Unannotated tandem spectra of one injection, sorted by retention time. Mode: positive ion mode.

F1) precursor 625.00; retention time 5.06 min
<peaks>
    121.0287  25
    149.0235  100
    150.0272  9
    171.0055  9
    204.9808  12
    207.0655  67
    208.0690  8
    229.0477  60
    230.0509  7
    265.1077  12
    281.2224  18
    302.0903  6
    305.1835  7
    365.1933  20
    421.1104  50
    422.1143  10
    563.3772  11
    597.3451  8
</peaks>

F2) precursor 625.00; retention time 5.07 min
<peaks>
    121.0286  25
    149.0236  100
    150.0272  8
    171.0056  8
    204.9808  11
    207.0658  68
    208.0694  8
    229.0478  58
    230.0508  7
    265.1073  12
    281.2228  19
    307.1523  8
    338.1946  8
    365.1938  28
    421.1109  52
    422.1141  10
    563.3772  12
    597.3457  10
</peaks>

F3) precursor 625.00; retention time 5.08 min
<peaks>
    121.0286  23
    149.0237  100
    150.0271  8
    171.0053  9
    204.9812  8
    207.0658  69
    208.0691  8
    229.0478  63
    230.0513  7
    265.1078  12
    281.2228  19
    307.1519  7
    338.1941  7
    365.1938  31
    421.1111  62
    422.1137  11
    563.3776  15
    597.3458  12
</peaks>

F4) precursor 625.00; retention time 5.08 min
<peaks>
    121.0287  20
    149.0237  100
    171.0056  10
    207.0658  76
    208.0694  9
    229.0479  79
    230.0516  9
    265.1078  10
    281.2233  18
    310.1634  11
    365.1937  30
    421.1109  85
    422.1144  15
    463.1216  9
    479.2827  8
    563.3776  25
    597.3461  17
    611.3254  9
</peaks>

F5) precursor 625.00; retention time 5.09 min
<peaks>
    121.0287  15
    149.0235  91
    171.0054  11
    207.0656  73
    229.0477  79
    265.1082  10
    310.1628  17
    333.1785  15
    354.1888  18
    365.1934  16
    421.1106  100
    422.1139  18
    463.1212  23
    479.2822  10
    563.3775  58
    564.3801  17
    597.3453  27
    611.3241  13
</peaks>

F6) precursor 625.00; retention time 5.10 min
<peaks>
    121.0287  18
    149.0235  97
    171.0056  12
    207.0656  75
    229.0480  83
    265.1073  11
    310.1629  17
    311.1813  11
    333.1788  21
    354.1887  32
    365.1936  12
    421.1105  100
    422.1140  18
    463.1214  24
    563.3777  73
    564.3802  21
    597.3453  33
    611.3248  14
</peaks>

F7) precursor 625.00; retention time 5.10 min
<peaks>
    121.0287  20
    149.0234  100
    171.0053  11
    207.0656  74
    229.0477  80
    265.1076  11
    310.1631  14
    311.1818  10
    333.1786  24
    354.1889  41
    421.1105  83
    422.1143  15
    463.1211  15
    563.3776  62
    564.3807  19
    597.3456  39
    598.3482  11
    611.3248  14
</peaks>

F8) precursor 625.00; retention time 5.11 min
<peaks>
    121.0286  20
    149.0236  100
    150.0270  9
    171.0053  11
    204.9808  10
    207.0656  69
    229.0478  74
    230.0510  9
    265.1077  11
    333.1788  24
    354.1891  44
    421.1107  68
    422.1140  12
    563.3781  48
    564.3809  13
    597.3461  42
    598.3493  11
    611.3252  13
</peaks>

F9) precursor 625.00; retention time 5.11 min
<peaks>
    121.0289  23
    149.0237  100
    171.0056  10
    204.9811  13
    207.0656  66
    229.0478  70
    230.0515  8
    265.1078  11
    333.1790  21
    354.1891  50
    355.1927  9
    421.1106  59
    422.1139  11
    563.3783  44
    564.3803  13
    597.3456  48
    598.3496  13
    611.3247  11
</peaks>

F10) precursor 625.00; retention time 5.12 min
<peaks>
    121.0285  25
    149.0235  100
    204.9810  13
    207.0654  61
    229.0476  58
    265.1074  12
    333.1787  15
    354.1888  50
    355.1920  9
    421.1106  50
    422.1139  9
    428.2303  10
    563.3777  47
    564.3802  14
    576.4087  9
    597.3454  60
    598.3494  17
    611.3238  10
</peaks>

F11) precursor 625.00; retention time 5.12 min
<peaks>
    121.0286  27
    149.0235  100
    204.9812  16
    207.0656  56
    229.0480  47
    265.1073  14
    333.1787  9
    354.1888  49
    355.1919  9
    421.1106  38
    428.2299  11
    450.2927  9
    563.3781  50
    564.3808  14
    576.4079  11
    597.3458  72
    598.3491  19
    611.3244  10
</peaks>

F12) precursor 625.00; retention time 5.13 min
<peaks>
    121.0287  27
    149.0235  100
    150.0268  8
    204.9811  16
    207.0656  56
    229.0481  42
    265.1074  14
    354.1889  46
    355.1922  8
    421.1104  32
    428.2302  12
    450.2928  13
    563.3778  53
    564.3812  16
    576.4081  10
    597.3460  67
    598.3494  19
    611.3252  12
</peaks>

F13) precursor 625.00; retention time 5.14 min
<peaks>
    121.0287  27
    149.0235  100
    204.9810  16
    207.0655  53
    229.0483  38
    265.1075  15
    354.1891  47
    355.1924  8
    421.1107  30
    428.2306  15
    443.1464  8
    450.2928  17
    541.2264  11
    563.3780  53
    564.3810  16
    597.3458  50
    598.3491  14
    611.3254  13
</peaks>

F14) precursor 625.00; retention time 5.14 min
<peaks>
    121.0285  27
    149.0234  100
    204.9809  16
    207.0654  51
    229.0484  32
    265.1076  16
    354.1886  51
    355.1921  9
    421.1105  31
    428.2297  27
    428.7313  11
    450.2932  24
    541.2261  11
    563.3774  56
    564.3806  17
    597.3455  37
    598.3487  9
    611.3248  13
</peaks>

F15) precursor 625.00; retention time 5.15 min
<peaks>
    121.0288  26
    133.0866  11
    149.0235  100
    204.9811  16
    207.0656  47
    229.0494  24
    265.1077  16
    354.1887  52
    365.1936  9
    421.1105  33
    428.2302  39
    428.7313  15
    450.2934  39
    563.3781  56
    564.3810  16
    597.3456  34
    611.3246  14
    613.3365  10
</peaks>

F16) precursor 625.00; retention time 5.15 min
<peaks>
    121.0286  25
    149.0236  100
    204.9811  14
    207.0656  48
    229.0512  18
    265.1075  19
    354.1890  58
    365.1935  15
    421.1104  43
    428.2303  49
    428.7310  18
    450.2934  63
    451.2966  15
    563.3775  60
    564.3806  17
    597.3456  54
    598.3489  15
    611.3245  18
</peaks>

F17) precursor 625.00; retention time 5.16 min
<peaks>
    121.0288  24
    149.0237  99
    207.0658  53
    229.0578  22
    265.1082  28
    354.1894  67
    365.1939  26
    405.2469  20
    421.1113  50
    425.2161  24
    428.2306  50
    450.2943  82
    451.2979  18
    563.3784  82
    564.3809  24
    597.3466  100
    598.3500  27
    611.3258  28
</peaks>

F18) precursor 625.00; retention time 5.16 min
<peaks>
    121.0284  15
    149.0233  62
    207.0653  36
    265.1074  22
    354.1887  43
    365.1932  24
    405.2461  17
    421.1106  29
    425.2149  28
    428.2298  20
    450.2934  43
    463.3241  13
    497.1993  16
    563.3779  61
    564.3796  17
    597.3453  100
    598.3496  28
    611.3246  25
</peaks>

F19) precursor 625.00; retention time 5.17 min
<peaks>
    121.0286  12
    149.0235  49
    207.0652  28
    265.1077  20
    349.1266  13
    354.1890  30
    365.1935  17
    405.2467  15
    421.1108  18
    425.2145  30
    450.2936  18
    463.3250  15
    479.1521  12
    497.1995  13
    563.3774  40
    597.3458  100
    598.3491  28
    611.3237  21
</peaks>

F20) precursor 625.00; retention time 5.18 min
<peaks>
    121.0285  11
    149.0236  47
    207.0657  28
    265.1073  23
    296.1473  8
    305.1007  11
    349.1263  16
    354.1887  28
    365.1940  11
    405.2465  13
    421.1110  16
    425.2146  37
    463.3249  17
    479.1532  14
    563.3778  24
    597.3457  100
    598.3491  26
    611.3248  21
</peaks>

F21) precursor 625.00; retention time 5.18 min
<peaks>
    121.0286  15
    149.0236  61
    207.0658  37
    265.1075  32
    296.1464  12
    305.0997  14
    349.1266  20
    354.1885  39
    405.2464  15
    421.1103  19
    425.2144  56
    426.2180  11
    463.3249  24
    479.1527  15
    563.3775  17
    597.3458  100
    598.3492  28
    611.3247  27
</peaks>

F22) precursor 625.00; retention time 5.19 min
<peaks>
    121.0287  23
    149.0234  100
    204.9810  19
    207.0656  59
    265.1072  52
    296.1479  25
    305.1000  26
    349.1264  31
    354.1886  71
    405.2458  20
    421.1105  33
    425.2144  78
    426.2168  16
    463.3250  34
    479.1521  20
    597.3457  98
    598.3492  26
    611.3246  38
</peaks>

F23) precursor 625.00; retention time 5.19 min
<peaks>
    121.0286  23
    149.0234  100
    204.9810  22
    207.0654  63
    265.1075  57
    296.1475  24
    305.1000  28
    331.2079  16
    349.1258  26
    354.1886  70
    405.2451  18
    421.1105  37
    425.2140  51
    463.3242  24
    479.1526  17
    551.1741  15
    597.3452  44
    611.3248  28
</peaks>

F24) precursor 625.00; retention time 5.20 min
<peaks>
    121.0285  22
    149.0236  100
    204.9809  20
    207.0656  68
    265.1072  63
    296.1469  24
    305.0997  26
    331.2090  18
    349.1263  22
    354.1889  68
    405.2464  18
    421.1106  45
    425.2134  25
    463.3251  15
    479.1528  16
    551.1741  16
    597.3446  17
    611.3240  18
</peaks>

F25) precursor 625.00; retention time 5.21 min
<peaks>
    114.0915  17
    121.0285  22
    149.0235  100
    204.9807  18
    207.0655  71
    226.1590  15
    265.1074  68
    267.1624  14
    296.1473  19
    305.1001  24
    331.2094  22
    349.1266  18
    354.1888  53
    405.2455  18
    421.1109  52
    479.1522  15
    551.1736  18
    563.3765  20
</peaks>

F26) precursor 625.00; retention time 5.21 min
<peaks>
    114.0921  22
    121.0289  21
    149.0237  100
    185.0851  17
    204.9812  17
    207.0658  73
    265.1078  69
    267.1632  18
    305.0999  26
    331.2094  33
    349.1264  19
    354.1892  40
    405.2457  18
    421.1108  50
    450.2444  18
    461.2357  17
    551.1738  18
    563.3776  36
</peaks>

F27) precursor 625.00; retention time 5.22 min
<peaks>
    114.0913  25
    121.0287  21
    149.0235  100
    185.0842  21
    204.9807  17
    207.0656  69
    265.1073  66
    267.1621  23
    305.1003  28
    331.2093  43
    354.1880  23
    405.2455  18
    421.1108  42
    450.2424  31
    461.2354  19
    479.1530  19
    551.1733  20
    563.3773  48
</peaks>

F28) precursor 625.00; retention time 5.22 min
<peaks>
    114.0917  26
    121.0289  22
    149.0236  100
    185.0843  26
    204.9810  20
    207.0657  65
    265.1074  60
    267.1626  29
    278.1369  19
    305.1002  30
    331.2093  54
    405.2451  18
    421.1104  35
    450.2430  47
    450.7444  18
    479.1531  21
    551.1738  26
    563.3776  59
</peaks>

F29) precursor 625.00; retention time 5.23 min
<peaks>
    114.0918  22
    121.0288  20
    149.0236  100
    185.0844  24
    207.0654  62
    265.1071  60
    267.1628  27
    278.1371  20
    305.0996  24
    319.2382  21
    331.2092  66
    421.1108  30
    450.2432  59
    450.7443  23
    479.1538  23
    551.1733  41
    563.3770  64
    576.4090  24
</peaks>

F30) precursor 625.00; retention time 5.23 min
<peaks>
    114.0920  19
    121.0286  18
    133.0867  17
    149.0237  100
    207.0657  62
    265.1077  61
    267.1631  22
    319.2385  23
    331.2097  68
    421.1110  33
    450.2435  83
    450.7455  35
    479.1537  23
    523.3091  17
    551.1739  57
    563.3776  70
    564.3793  19
    576.4091  29
</peaks>

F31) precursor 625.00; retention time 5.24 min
<peaks>
    114.0916  14
    130.0291  17
    133.0863  19
    148.0396  17
    149.0237  71
    207.0655  48
    264.1585  13
    265.1073  46
    319.2385  19
    331.2096  49
    421.1111  30
    450.2434  100
    450.7451  40
    479.1540  20
    551.1737  41
    563.3781  65
    564.3802  18
    576.4099  20
</peaks>

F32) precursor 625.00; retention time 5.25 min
<peaks>
    130.0292  16
    133.0865  17
    148.0396  16
    149.0237  59
    207.0656  38
    229.0482  11
    264.1581  13
    265.1074  35
    319.2380  16
    331.2094  42
    421.1107  26
    450.2433  100
    450.7450  42
    451.2457  12
    479.1531  15
    551.1738  23
    563.3777  58
    564.3802  17
</peaks>

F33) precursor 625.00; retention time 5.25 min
<peaks>
    130.0291  22
    133.0867  18
    148.0397  20
    149.0238  67
    207.0658  41
    229.0482  14
    264.1580  17
    265.1074  37
    319.2382  19
    331.2091  57
    421.1104  30
    450.2430  100
    450.7445  41
    451.2453  13
    479.1540  17
    551.1736  12
    563.3778  56
    564.3802  16
</peaks>

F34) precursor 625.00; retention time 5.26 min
<peaks>
    114.0914  15
    130.0292  31
    133.0868  20
    148.0400  30
    149.0239  90
    207.0656  55
    229.0485  22
    264.1573  25
    265.1075  47
    319.2380  33
    331.2092  100
    332.2123  15
    421.1103  42
    450.2432  85
    450.7447  35
    479.1528  24
    563.3777  53
    564.3802  15
</peaks>

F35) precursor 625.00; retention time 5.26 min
<peaks>
    114.0915  13
    124.0762  12
    130.0291  22
    137.0708  14
    148.0397  20
    149.0238  70
    207.0657  45
    229.0483  23
    264.1577  21
    265.1078  36
    319.2385  34
    331.2095  100
    332.2129  15
    421.1114  36
    450.2437  35
    450.7454  15
    479.1533  26
    563.3777  24
</peaks>

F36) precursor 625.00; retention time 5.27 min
<peaks>
    114.0918  11
    130.0292  13
    137.0706  14
    148.0397  13
    149.0239  59
    207.0661  44
    229.0485  26
    264.1578  16
    265.1078  33
    290.2120  13
    308.2226  18
    319.2382  31
    331.2096  100
    332.2135  17
    421.1107  33
    450.2445  14
    479.1532  29
    585.2538  12
</peaks>

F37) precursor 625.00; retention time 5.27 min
<peaks>
    114.0915  8
    130.0295  8
    137.0709  10
    149.0238  50
    207.0658  41
    229.0482  27
    264.1576  8
    265.1077  30
    290.2120  20
    308.2227  27
    319.2385  23
    331.2096  100
    332.2131  16
    354.1897  10
    393.1521  7
    421.1113  33
    479.1532  33
    585.2536  16
</peaks>

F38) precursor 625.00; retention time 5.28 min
<peaks>
    137.0708  7
    149.0237  42
    207.0656  38
    229.0482  27
    265.1075  27
    290.2116  25
    308.2223  35
    309.2254  7
    319.2377  13
    331.2095  100
    332.2128  16
    351.2242  7
    354.1888  7
    393.1521  6
    421.1111  30
    479.1525  33
    480.1558  6
    585.2527  16
</peaks>

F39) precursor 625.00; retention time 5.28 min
<peaks>
    114.0915  5
    149.0234  35
    207.0656  33
    229.0484  25
    265.1077  23
    290.2117  26
    291.2140  5
    308.2224  38
    309.2256  7
    319.2378  6
    331.2092  100
    332.2126  16
    351.2248  6
    393.1525  5
    421.1109  26
    479.1523  28
    480.1576  6
    585.2523  11
</peaks>

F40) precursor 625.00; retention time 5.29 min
<peaks>
    114.0918  4
    149.0238  27
    207.0658  26
    229.0494  21
    265.1077  18
    290.2116  18
    308.2224  27
    309.2253  5
    331.2094  100
    332.2127  15
    393.1532  4
    413.1788  6
    421.1108  20
    443.1545  4
    479.1530  22
    480.1571  4
    563.3776  5
    585.2524  5
</peaks>

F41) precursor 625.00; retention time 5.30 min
<peaks>
    114.0918  4
    149.0234  23
    207.0657  22
    226.1592  4
    229.0492  17
    265.1072  16
    290.2117  11
    303.1681  4
    308.2218  14
    331.2093  100
    332.2127  16
    393.1526  4
    413.1794  7
    418.3035  5
    421.1107  16
    443.1532  5
    479.1527  18
    563.3775  6
</peaks>

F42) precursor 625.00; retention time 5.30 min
<peaks>
    149.0236  21
    207.0656  20
    226.1589  5
    229.0501  15
    238.1587  4
    265.1078  15
    290.2118  5
    308.2225  7
    331.2093  100
    332.2128  16
    413.1783  7
    418.3039  7
    421.1105  13
    443.1536  5
    479.1529  18
    480.1572  4
    541.2258  4
    563.3773  8
</peaks>

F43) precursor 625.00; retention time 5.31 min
<peaks>
    133.0871  4
    149.0236  21
    207.0656  21
    226.1591  5
    229.0490  11
    229.0593  5
    265.1076  16
    331.2093  100
    332.2128  16
    413.1788  6
    418.3036  11
    421.1111  12
    443.1530  6
    464.3092  5
    472.2546  7
    479.1524  20
    541.2264  5
    563.3770  11
</peaks>

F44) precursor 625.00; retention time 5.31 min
<peaks>
    84.9600  7
    89.0598  5
    114.0915  5
    133.0875  5
    149.0240  19
    207.0661  19
    229.0509  10
    265.1082  17
    331.2104  100
    332.2139  15
    418.3054  13
    421.1125  10
    443.1550  7
    464.3111  6
    472.2572  13
    472.7590  6
    479.1548  23
    563.3796  14
</peaks>

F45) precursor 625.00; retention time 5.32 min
<peaks>
    133.0872  6
    149.0237  20
    207.0661  20
    229.0570  11
    265.1076  20
    329.1932  6
    331.2094  100
    332.2130  16
    418.3043  16
    421.1106  8
    443.1526  9
    464.3092  9
    469.2421  8
    472.2556  20
    472.7581  8
    479.1526  28
    563.3773  18
    597.2157  6
</peaks>

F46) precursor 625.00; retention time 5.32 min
<peaks>
    114.0919  6
    133.0872  6
    149.0238  18
    207.0658  19
    265.1080  20
    329.1939  7
    331.2096  100
    332.2133  16
    418.3044  14
    443.1535  10
    451.2787  8
    464.3096  10
    469.2423  13
    472.2566  30
    472.7586  13
    479.1531  27
    563.3777  20
    597.2164  6
</peaks>

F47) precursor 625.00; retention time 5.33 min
<peaks>
    114.0918  7
    133.0870  7
    149.0238  15
    207.0656  15
    229.0673  6
    265.1076  17
    329.1938  8
    331.2095  100
    332.2130  15
    418.3033  8
    443.1523  10
    451.2774  11
    464.3097  11
    469.2418  17
    472.2563  38
    472.7586  16
    479.1527  21
    563.3779  21
</peaks>

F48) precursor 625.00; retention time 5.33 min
<peaks>
    114.0918  8
    133.0866  9
    149.0237  12
    207.0655  14
    265.1076  15
    329.1938  8
    331.2093  100
    332.2129  16
    443.1531  11
    451.2775  12
    464.3086  12
    469.2419  25
    472.2564  56
    472.7582  24
    473.2599  8
    479.1528  17
    563.3777  22
    564.3814  6
</peaks>

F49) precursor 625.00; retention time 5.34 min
<peaks>
    114.0917  8
    133.0870  12
    149.0239  13
    207.0660  15
    229.0675  9
    265.1080  16
    329.1931  10
    331.2095  100
    332.2135  15
    443.1530  14
    451.2786  13
    464.3089  12
    469.2422  36
    472.2565  94
    472.7587  40
    473.2597  12
    479.1534  19
    563.3778  22
</peaks>

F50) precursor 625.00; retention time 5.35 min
<peaks>
    84.9600  10
    89.0600  19
    133.0866  14
    149.0237  11
    207.0660  14
    229.0687  9
    265.1080  15
    329.1935  9
    331.2101  74
    332.2144  12
    443.1546  15
    469.2437  32
    472.2582  100
    472.7599  42
    473.2617  12
    479.1544  16
    479.2476  8
    563.3789  15
</peaks>

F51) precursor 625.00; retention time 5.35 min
<peaks>
    133.0863  14
    149.0238  19
    207.0655  22
    229.0668  14
    265.1072  23
    329.1936  14
    331.2095  82
    332.2130  12
    443.1530  22
    449.2716  11
    469.2427  36
    472.2561  100
    472.7584  42
    473.2595  13
    479.1530  30
    479.2476  13
    480.2434  9
    563.3774  18
</peaks>

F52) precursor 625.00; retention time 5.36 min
<peaks>
    133.0867  16
    149.0236  29
    207.0655  35
    229.0665  20
    265.1075  35
    329.1939  19
    331.2096  100
    332.2131  14
    407.1320  16
    443.1531  35
    449.2721  17
    469.2417  28
    472.2567  83
    472.7584  33
    479.1535  44
    479.2467  21
    505.2625  13
    563.3773  22
</peaks>

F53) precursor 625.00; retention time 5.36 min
<peaks>
    133.0863  14
    149.0236  34
    207.0659  41
    229.0665  21
    265.1077  40
    329.1923  19
    331.2094  100
    332.2140  15
    387.1999  22
    407.1314  15
    443.1524  38
    449.2721  19
    472.2560  45
    472.7579  18
    479.1531  53
    479.2466  19
    505.2618  15
    563.3773  34
</peaks>

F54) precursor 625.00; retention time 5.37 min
<peaks>
    133.0872  19
    149.0235  44
    207.0657  55
    229.0663  29
    238.1593  24
    255.2436  18
    265.1076  56
    329.1925  25
    331.2096  100
    387.1994  43
    443.1528  45
    449.2726  27
    472.2562  24
    479.1535  60
    505.2630  17
    563.3782  48
    567.3352  20
    576.4096  25
</peaks>

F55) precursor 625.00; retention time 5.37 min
<peaks>
    133.0870  25
    149.0238  70
    207.0654  83
    226.1593  42
    229.0666  35
    238.1585  44
    255.2441  38
    265.1080  88
    279.0943  25
    329.1931  37
    331.2094  100
    387.1996  83
    443.1530  65
    449.2715  43
    479.1536  78
    563.3770  74
    567.3342  36
    576.4102  47
</peaks>

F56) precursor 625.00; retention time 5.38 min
<peaks>
    133.0873  20
    149.0236  58
    207.0657  79
    226.1593  54
    229.0669  28
    238.1583  36
    255.2438  48
    265.1077  86
    327.1848  28
    329.1909  33
    331.2094  60
    387.1998  100
    443.1536  52
    449.2722  42
    479.1542  61
    563.3776  50
    567.3348  33
    576.4089  46
</peaks>

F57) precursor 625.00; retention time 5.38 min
<peaks>
    114.0915  22
    149.0238  63
    207.0658  81
    226.1597  68
    229.0678  22
    238.1580  33
    255.2440  56
    265.1078  96
    327.1840  34
    329.1891  27
    331.2096  41
    387.1993  100
    443.1537  44
    449.2728  42
    479.1541  59
    563.3771  30
    567.3351  29
    576.4092  48
</peaks>

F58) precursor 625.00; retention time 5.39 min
<peaks>
    84.9603  17
    114.0919  21
    149.0239  55
    207.0660  72
    226.1593  48
    229.0673  19
    255.2439  43
    265.1079  100
    279.0940  17
    327.1837  38
    329.1877  26
    331.2101  28
    387.1995  72
    443.1528  30
    449.2722  33
    451.2780  23
    479.1541  54
    576.4092  34
</peaks>

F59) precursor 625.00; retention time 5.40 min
<peaks>
    114.0918  19
    149.0234  48
    207.0655  66
    226.1594  34
    229.0518  17
    255.2431  22
    265.1077  100
    327.1835  45
    329.1857  22
    331.2082  20
    387.1996  39
    413.1791  16
    443.1537  22
    449.2722  28
    451.2770  27
    479.1539  48
    494.2685  23
    576.4078  23
</peaks>

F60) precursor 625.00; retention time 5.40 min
<peaks>
    114.0915  16
    149.0236  46
    207.0658  62
    226.1591  18
    265.1076  100
    327.1835  39
    329.1842  17
    331.2086  15
    387.2001  22
    413.1786  19
    444.2572  15
    449.2719  25
    451.2774  36
    467.1900  15
    479.1531  40
    494.2688  35
    494.7707  15
    576.4094  16
</peaks>

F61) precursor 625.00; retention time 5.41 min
<peaks>
    114.0916  17
    133.0873  18
    149.0236  50
    207.0658  60
    247.2173  22
    265.1077  100
    266.1118  15
    327.1843  35
    329.1835  16
    413.1788  25
    449.2724  20
    451.2777  46
    467.1895  17
    479.1529  33
    480.2237  15
    494.2700  64
    494.7699  27
    576.4092  14
</peaks>

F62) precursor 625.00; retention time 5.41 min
<peaks>
    114.0917  16
    133.0871  20
    149.0237  48
    207.0659  60
    247.2173  30
    265.1074  100
    327.1846  22
    363.1435  16
    413.1787  32
    449.2712  16
    451.2777  51
    467.1890  21
    479.1539  29
    480.2240  15
    494.2695  88
    494.7711  38
    501.2589  17
    577.3985  16
</peaks>

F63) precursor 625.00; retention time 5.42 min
<peaks>
    114.0918  14
    133.0870  20
    149.0235  42
    165.1388  15
    207.0656  51
    229.0498  13
    247.2175  34
    265.1075  88
    363.1430  18
    413.1785  25
    451.2775  35
    467.1885  14
    479.1533  24
    480.2239  13
    494.2695  100
    494.7712  45
    495.2713  13
    501.2588  17
</peaks>

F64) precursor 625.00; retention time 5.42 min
<peaks>
    83.0602  9
    133.0870  16
    149.0238  29
    165.1386  10
    177.1129  8
    207.0662  36
    229.0503  9
    247.2174  24
    265.1077  54
    363.1434  16
    375.2348  10
    413.1801  12
    451.2780  14
    479.1538  17
    494.2696  100
    494.7714  44
    495.2733  15
    501.2591  10
</peaks>

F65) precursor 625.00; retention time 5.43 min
<peaks>
    83.0603  7
    89.0595  7
    133.0868  14
    149.0236  21
    165.1387  9
    207.0655  22
    247.2173  19
    265.1071  35
    363.1426  12
    375.2349  9
    411.1260  7
    479.1528  14
    491.2601  7
    494.2691  100
    494.7712  45
    495.2726  15
    501.2584  8
    502.2551  8
</peaks>

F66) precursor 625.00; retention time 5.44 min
<peaks>
    83.0607  8
    133.0865  14
    149.0234  21
    165.1383  9
    207.0656  23
    229.0489  7
    247.2173  21
    265.1072  34
    363.1430  10
    375.2350  10
    411.1261  9
    479.1532  16
    491.2590  8
    494.2693  100
    494.7709  45
    495.2718  15
    501.2583  9
    502.2544  8
</peaks>

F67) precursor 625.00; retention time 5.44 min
<peaks>
    83.0602  14
    133.0867  14
    149.0234  31
    165.1385  17
    207.0658  35
    229.0485  13
    247.2171  38
    265.1074  48
    275.1752  11
    363.1426  12
    375.2344  15
    411.1268  17
    479.1530  24
    494.2695  100
    494.7713  45
    495.2729  14
    501.2584  16
    536.1746  11
</peaks>

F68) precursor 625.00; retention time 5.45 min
<peaks>
    83.0607  33
    133.0868  18
    149.0235  58
    165.1387  44
    176.0705  26
    207.0654  68
    229.0483  32
    247.2173  94
    265.1074  93
    275.1754  28
    363.1430  21
    375.2351  32
    411.1266  37
    479.1528  53
    494.2694  100
    494.7708  42
    501.2581  26
    536.1736  23
</peaks>

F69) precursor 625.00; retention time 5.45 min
<peaks>
    83.0605  36
    149.0236  51
    165.1390  43
    176.0709  28
    207.0659  68
    229.0484  41
    240.1747  18
    247.2174  100
    265.1076  84
    275.1758  31
    363.1432  23
    375.2357  37
    411.1270  45
    479.1531  57
    493.1686  21
    494.2697  44
    494.7702  19
    536.1744  22
</peaks>

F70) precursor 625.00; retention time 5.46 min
<peaks>
    83.0609  36
    149.0239  60
    165.1387  44
    176.0710  29
    207.0658  76
    229.0486  56
    240.1748  25
    247.2175  100
    265.1078  97
    275.1763  31
    363.1435  33
    375.2355  42
    411.1261  58
    479.1528  72
    493.1693  35
    494.2715  22
    536.1741  21
    577.3931  23
</peaks>

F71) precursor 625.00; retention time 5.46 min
<peaks>
    83.0604  25
    149.0239  61
    165.1388  30
    207.0655  81
    215.0921  20
    229.0489  68
    237.0746  20
    240.1753  23
    247.2176  69
    265.1078  100
    275.1759  22
    363.1431  45
    375.2356  48
    411.1269  65
    479.1534  76
    493.1691  37
    513.2674  27
    577.3936  25
</peaks>

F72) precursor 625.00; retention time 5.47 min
<peaks>
    149.0241  67
    207.0658  85
    215.0921  20
    229.0488  81
    237.0749  20
    240.1744  19
    247.2177  44
    265.1076  100
    363.1422  55
    375.2355  55
    411.1268  73
    451.2784  20
    479.1532  89
    493.1695  30
    513.2674  46
    564.3613  20
    577.3946  28
    611.3613  19
</peaks>

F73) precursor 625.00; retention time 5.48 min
<peaks>
    149.0242  69
    207.0656  86
    215.0922  24
    229.0486  85
    237.0752  24
    247.2175  22
    265.1076  100
    363.1422  70
    375.2358  59
    376.2098  22
    411.1269  85
    451.2782  29
    479.1531  99
    480.1564  20
    493.2975  20
    513.2672  66
    564.3622  34
    577.3926  27
</peaks>

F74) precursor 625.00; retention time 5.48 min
<peaks>
    149.0237  63
    207.0655  87
    215.0914  23
    229.0486  87
    237.0746  23
    265.1074  93
    363.1411  69
    375.2353  55
    411.1263  86
    451.2768  43
    479.1524  100
    480.1569  21
    493.2965  22
    513.2666  77
    516.2808  20
    564.3611  45
    577.3936  30
    597.2917  20
</peaks>

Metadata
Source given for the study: cover crops
Study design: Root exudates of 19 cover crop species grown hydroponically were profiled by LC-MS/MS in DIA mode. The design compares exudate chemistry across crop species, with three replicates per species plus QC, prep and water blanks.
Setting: hydroponic
Method: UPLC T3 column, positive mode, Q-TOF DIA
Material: root exudate
Study: CoverCrop RootExudates LCMS/MS DIA
Repository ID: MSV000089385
